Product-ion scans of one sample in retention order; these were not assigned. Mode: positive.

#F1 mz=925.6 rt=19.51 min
82.0 89
159.0 95
177.7 93
227.0 274
261.1 110
262.1 89
266.0 89
271.0 91
301.2 116
332.9 91
370.2 89
401.9 87
434.9 102
439.0 106
463.3 87
537.9 166
690.9 89
694.3 95
859.8 100
922.0 402
923.0 156
925.6 999

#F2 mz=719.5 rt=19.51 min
159.0 151
173.1 88
192.9 86
227.0 187
243.9 101
268.0 86
271.1 118
401.9 120
402.3 122
447.0 88
447.9 262
498.9 101
533.4 94
566.9 113
583.9 99
651.9 94
655.5 101
657.6 111
699.7 132
717.6 103
717.6 118
719.5 999

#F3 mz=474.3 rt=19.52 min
145.1 23
201.0 19
210.6 18
249.5 17
291.3 19
301.0 19
320.4 21
336.9 19
337.1 19
351.7 18
363.7 18
404.9 28
434.3 20
463.3 18
471.3 26
471.3 53
471.5 20
472.3 35
474.2 19
474.3 999
474.4 22
474.5 22

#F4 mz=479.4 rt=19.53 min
117.0 82
129.1 74
225.1 138
308.2 74
319.5 79
321.3 285
362.0 81
374.2 93
393.3 81
421.4 192
422.4 296
437.2 72
441.3 321
442.3 81
457.0 72
461.4 447
462.4 152
462.5 72
464.4 72
476.3 100
477.4 75
479.4 999

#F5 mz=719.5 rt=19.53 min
147.0 97
159.0 247
227.0 234
240.0 83
243.9 180
331.9 115
362.9 112
423.9 85
430.9 101
447.9 162
470.3 85
499.9 85
548.3 85
554.4 108
583.9 105
642.1 85
649.0 90
685.4 85
715.4 117
716.4 92
719.4 83
719.5 999

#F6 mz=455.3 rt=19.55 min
173.1 86
184.9 103
277.0 89
297.4 80
305.0 68
319.9 75
356.2 70
372.2 70
381.3 72
385.2 122
386.2 82
386.2 91
389.3 75
417.0 70
452.2 77
452.3 999
452.8 726
453.2 107
453.3 350
453.4 187
453.8 115
455.3 831

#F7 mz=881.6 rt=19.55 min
174.9 110
217.1 187
226.9 391
227.0 107
243.9 103
266.0 256
268.0 118
309.0 103
362.9 125
363.9 101
418.9 99
430.9 120
455.3 105
467.4 99
564.4 129
566.9 122
581.5 110
646.9 99
717.1 114
879.6 114
881.6 999
881.8 99

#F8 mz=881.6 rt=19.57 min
89.8 72
130.0 80
173.1 76
217.1 432
227.0 242
283.2 70
294.9 69
302.3 72
352.8 75
369.7 96
424.5 84
440.2 80
601.6 78
605.1 70
634.9 80
673.9 70
676.9 70
738.9 76
801.5 73
881.6 999
881.7 153
881.8 78

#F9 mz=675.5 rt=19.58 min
64.9 97
137.1 100
184.2 99
222.1 93
227.0 201
254.2 112
266.0 82
279.1 85
333.8 106
401.9 87
403.9 93
469.9 209
494.4 85
634.0 102
658.6 91
660.6 93
672.7 97
673.4 85
673.6 125
673.8 91
675.4 146
675.5 999

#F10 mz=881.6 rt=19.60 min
48.0 52
107.1 49
159.0 55
174.7 50
217.1 291
218.1 111
227.0 365
266.0 100
336.0 58
363.3 54
438.2 59
441.3 80
442.3 56
465.2 67
469.3 54
489.2 56
605.9 67
673.9 52
709.6 50
881.6 999
881.8 72
881.8 67

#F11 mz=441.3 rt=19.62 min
180.6 34
223.1 34
227.0 37
235.0 33
265.4 46
285.3 33
294.1 32
305.1 33
305.2 36
315.2 32
371.2 174
391.5 32
399.0 32
399.2 36
409.3 33
437.2 38
438.4 55
438.8 41
439.2 63
441.1 40
441.3 999
441.4 46

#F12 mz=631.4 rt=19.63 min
129.1 84
159.0 469
178.7 106
184.9 82
214.1 96
227.0 604
228.0 80
235.8 102
242.7 92
279.6 82
281.9 100
362.9 469
415.3 80
430.9 318
447.9 86
498.9 153
538.2 128
629.1 98
629.9 92
631.1 96
631.3 120
631.4 999

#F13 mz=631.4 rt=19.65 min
91.0 78
107.6 94
140.5 103
150.1 95
152.1 76
159.0 205
160.0 78
221.1 90
227.0 587
276.2 92
295.0 90
309.3 87
326.3 111
339.1 78
362.9 375
387.1 94
430.9 414
498.9 187
542.4 76
628.6 81
629.4 143
631.4 999

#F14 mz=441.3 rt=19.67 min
113.6 37
130.0 39
144.1 37
175.0 54
175.9 37
186.0 43
237.6 38
309.0 39
322.8 43
371.2 69
373.2 42
384.0 47
408.3 45
421.4 60
429.0 43
431.1 38
438.2 52
438.3 51
438.4 58
439.3 57
439.4 57
441.3 999

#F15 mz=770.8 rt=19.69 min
137.1 92
159.0 221
180.4 110
217.1 100
221.1 102
227.0 999
228.0 110
301.1 90
325.0 90
363.9 98
391.4 108
401.9 90
417.4 108
430.9 400
465.4 112
498.9 475
505.2 102
566.9 289
634.9 283
702.9 140
716.5 104
768.8 181

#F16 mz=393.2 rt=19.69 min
134.3 42
159.1 54
200.5 41
209.3 63
241.6 61
248.4 41
253.0 41
255.1 41
266.4 45
269.1 41
313.3 40
319.1 45
325.2 41
379.3 44
390.2 45
391.2 36
391.3 106
391.3 72
393.2 999
393.4 44

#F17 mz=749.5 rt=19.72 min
165.2 76
227.0 79
257.0 66
383.2 69
395.2 79
434.3 65
477.4 73
507.2 66
542.9 65
553.5 66
593.2 69
613.5 66
614.5 87
682.1 68
702.9 69
729.7 65
736.3 68
745.6 110
746.6 74
747.6 66
749.5 999
749.8 69

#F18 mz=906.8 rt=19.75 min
117.2 86
159.0 103
161.1 86
183.0 80
202.0 86
226.9 999
242.9 88
288.0 106
294.9 190
362.9 209
430.9 204
524.1 95
566.9 125
600.9 90
603.0 105
634.9 194
636.9 82
702.9 177
703.4 108
707.9 84
770.9 304
873.3 92

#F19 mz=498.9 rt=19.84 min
94.3 63
97.3 62
122.9 59
160.6 62
227.0 999
228.0 100
294.9 118
295.2 65
301.0 66
336.3 69
362.9 281
363.0 70
363.9 93
365.1 62
375.6 83
413.0 65
430.9 108
455.3 293
456.3 177
466.3 91
478.4 62
497.4 66

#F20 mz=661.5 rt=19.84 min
175.1 64
227.0 156
283.2 60
298.9 60
301.2 54
307.1 60
362.9 58
367.2 55
419.0 54
439.2 70
455.2 64
468.2 69
488.8 68
493.9 55
523.1 70
525.8 57
548.7 61
559.6 72
585.0 74
605.9 54
658.6 54
661.5 999

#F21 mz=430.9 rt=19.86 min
78.8 73
87.0 69
92.0 59
99.4 79
101.7 62
127.9 66
159.0 286
199.6 55
202.5 58
203.1 55
215.2 73
218.1 77
226.9 62
227.0 999
228.0 116
230.0 62
277.1 62
294.9 141
353.2 63
362.9 63
429.3 68
429.4 55

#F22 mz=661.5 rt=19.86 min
129.6 60
150.3 51
159.0 80
198.0 52
226.1 57
227.0 85
249.1 53
253.0 64
290.9 54
297.5 50
298.9 57
341.3 48
345.2 54
390.0 49
439.2 51
447.9 45
470.9 50
619.2 52
623.7 49
652.8 61
658.6 51
661.5 999

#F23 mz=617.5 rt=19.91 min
159.0 71
218.9 69
227.0 235
233.0 72
255.0 64
295.0 81
336.9 71
348.2 77
412.1 76
461.5 84
468.7 69
482.2 85
498.5 71
498.9 102
502.2 72
582.4 77
605.9 77
614.4 68
614.4 71
615.5 76
617.3 87
617.5 999

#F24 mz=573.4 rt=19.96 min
159.0 159
175.9 74
226.9 164
234.0 63
301.2 69
305.0 61
362.9 100
363.9 74
378.9 119
392.8 76
407.0 63
437.2 64
440.1 66
441.3 76
495.2 64
507.8 64
508.1 69
509.0 63
540.3 76
571.4 97
573.3 63
573.4 999

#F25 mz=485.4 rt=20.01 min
91.0 117
136.1 101
173.1 96
189.0 99
192.1 92
213.9 105
216.9 92
223.1 115
227.0 151
264.2 101
337.1 101
407.8 85
441.3 99
442.3 89
443.0 92
453.3 99
483.1 92
483.3 190
483.4 89
485.2 103
485.4 999
485.5 101

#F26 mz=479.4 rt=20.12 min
75.0 53
106.3 53
125.1 92
130.0 60
153.8 52
177.2 53
225.1 57
226.9 108
321.3 152
322.3 102
421.4 115
423.4 53
461.2 81
461.3 52
461.4 200
462.4 101
463.4 90
477.3 53
477.4 87
479.2 137
479.3 78
479.4 999

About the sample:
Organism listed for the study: Microbial and fungal isolates from lichen
Instrument: maXis
Material: agar culture extract
Data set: Lichen isolates
